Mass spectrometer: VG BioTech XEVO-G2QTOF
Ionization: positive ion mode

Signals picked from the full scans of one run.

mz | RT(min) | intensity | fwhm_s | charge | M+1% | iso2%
158.004 | 5.94 | 3.8e2 | 2 | - | - | -
90.509 | 5.95 | 4.2e2 | 1 | - | - | -
171.149 | 5.95 | 3.6e2 | 2 | - | - | -
98.513 | 5.96 | 3.5e2 | 1 | - | - | -
90.504 | 5.96 | 5.1e2 | 1 | - | - | -
184.985 | 5.96 | 7.0e2 | 0 | - | - | -
159.962 | 5.96 | 4.7e2 | 2 | - | - | -
158.003 | 5.97 | 5.4e2 | 2 | - | - | -
111.985 | 5.97 | 3.8e2 | 4 | - | - | -
199.989 | 5.98 | 5.2e2 | 1 | - | - | -
137.990 | 5.98 | 3.4e2 | 1 | - | - | -
158.006 | 5.98 | 4.6e2 | 3 | - | - | -
90.506 | 6.00 | 5.5e2 | 1 | - | - | -
137.988 | 6.00 | 4.3e2 | 1 | - | - | -
110.521 | 6.00 | 3.5e2 | 1 | - | - | -
111.521 | 6.00 | 6.0e2 | 1 | 1 | 12 | -
171.147 | 6.00 | 3.7e2 | 1 | - | - | -
112.520 | 6.00 | 3.4e2 | 2 | - | - | -
199.988 | 6.01 | 5.3e2 | 2 | - | - | -
645.292 | 6.01 | 5.2e2 | 2 | 1 | 31 | -
110.523 | 6.01 | 4.6e2 | 1 | - | - | -
171.150 | 6.02 | 3.9e2 | 2 | - | - | -
91.505 | 6.02 | 3.8e2 | 1 | - | - | -
110.521 | 6.03 | 4.4e2 | 1 | - | - | -
113.017 | 6.04 | 4.6e2 | 1 | - | - | -
159.965 | 6.04 | 3.8e2 | 1 | - | - | -
98.511 | 6.04 | 3.3e2 | 1 | - | - | -
112.958 | 6.04 | 3.3e2 | 1 | - | - | -
90.506 | 6.05 | 8.2e2 | 1 | - | - | -
156.967 | 6.07 | 5.4e2 | 2 | - | - | -
141.984 | 6.07 | 3.4e2 | 2 | - | - | -
159.965 | 6.08 | 5.0e2 | 3 | - | - | -
199.988 | 6.08 | 4.5e2 | 1 | - | - | -
110.521 | 6.08 | 3.6e2 | 3 | - | - | -
111.985 | 6.09 | 3.5e2 | 2 | - | - | -
90.507 | 6.09 | 7.5e2 | 2 | - | - | -
169.976 | 6.09 | 5.9e2 | 1 | - | - | -
96.962 | 6.09 | 4.7e2 | 1 | - | - | -
158.004 | 6.11 | 5.1e2 | 2 | - | - | -
154.991 | 6.11 | 6.7e2 | 2 | - | - | -
110.523 | 6.11 | 6.3e2 | 1 | - | - | -
169.978 | 6.12 | 7.7e2 | 8 | - | - | -
137.990 | 6.13 | 4.9e2 | 1 | - | - | -
110.521 | 6.13 | 4.2e2 | 1 | - | - | -
158.002 | 6.13 | 3.8e2 | 1 | - | - | -
90.507 | 6.13 | 5.3e2 | 2 | - | - | -
199.990 | 6.14 | 6.8e2 | 5 | - | - | -
158.005 | 6.14 | 4.4e2 | 1 | - | - | -
90.510 | 6.14 | 4.3e2 | 1 | - | - | -
112.520 | 6.14 | 3.8e2 | 1 | - | - | -
96.963 | 6.15 | 5.3e2 | 1 | - | - | -
98.513 | 6.15 | 4.2e2 | 2 | - | - | -
141.984 | 6.16 | 3.4e2 | 1 | - | - | -
130.009 | 6.16 | 3.7e2 | 1 | - | - | -
112.520 | 6.16 | 3.9e2 | 1 | - | - | -
137.989 | 6.17 | 4.3e2 | 4 | - | - | -
111.986 | 6.18 | 3.5e2 | 5 | - | - | -
90.507 | 6.19 | 6.3e2 | 2 | - | - | -
141.986 | 6.19 | 3.8e2 | 1 | - | - | -
199.989 | 6.20 | 4.9e2 | 2 | 1 | 14 | -
158.003 | 6.20 | 5.0e2 | 2 | - | - | -
96.961 | 6.21 | 5.4e2 | 1 | - | - | -
137.991 | 6.21 | 4.7e2 | 1 | - | - | -
156.965 | 6.21 | 4.5e2 | 1 | - | - | -
156.968 | 6.22 | 3.4e2 | 1 | - | - | -
199.992 | 6.22 | 3.6e2 | 1 | - | - | -
110.523 | 6.23 | 4.3e2 | 1 | - | - | -
90.504 | 6.23 | 5.3e2 | 3 | - | - | -
90.507 | 6.24 | 6.6e2 | 4 | - | - | -
113.966 | 6.26 | 6.3e2 | 3 | - | - | -
113.017 | 6.27 | 3.6e2 | 1 | - | - | -
154.990 | 6.27 | 6.1e2 | 3 | - | - | -
226.182 | 6.28 | 6.0e2 | 3 | - | - | -
91.506 | 6.29 | 3.7e2 | 1 | - | - | -
171.994 | 6.29 | 6.2e2 | 6 | - | - | -
199.989 | 6.31 | 6.8e2 | 3 | - | - | -
113.018 | 6.31 | 4.2e2 | 2 | - | - | -
113.965 | 6.31 | 6.3e2 | 2 | - | - | -
159.964 | 6.32 | 4.2e2 | 3 | - | - | -
89.509 | 6.32 | 7.4e2 | 2 | - | - | -
137.988 | 6.32 | 4.8e2 | 7 | - | - | -
111.986 | 6.33 | 3.9e2 | 4 | - | - | -
143.961 | 6.33 | 3.4e2 | 1 | - | - | -
90.507 | 6.34 | 8.4e2 | 1 | - | - | -
130.009 | 6.34 | 3.8e2 | 1 | - | - | -
241.888 | 6.34 | 3.4e2 | 2 | - | - | -
112.519 | 6.34 | 3.8e2 | 2 | - | - | -
91.505 | 6.35 | 3.9e2 | 2 | - | - | -
110.523 | 6.35 | 3.7e2 | 5 | - | - | -
111.984 | 6.35 | 3.3e2 | 1 | - | - | -
98.513 | 6.36 | 4.2e2 | 1 | - | - | -
113.019 | 6.36 | 4.4e2 | 2 | - | - | -
89.503 | 6.37 | 4.1e2 | 1 | - | - | -
113.968 | 6.37 | 3.8e2 | 0 | - | - | -
186.984 | 6.38 | 3.5e2 | 4 | - | - | -
158.003 | 6.39 | 5.1e2 | 5 | - | - | -
110.520 | 6.39 | 4.6e2 | 3 | - | - | -
89.504 | 6.39 | 7.0e2 | 1 | - | - | -
184.987 | 6.40 | 8.4e2 | 12 | - | - | -
186.980 | 6.41 | 3.6e2 | 2 | - | - | -
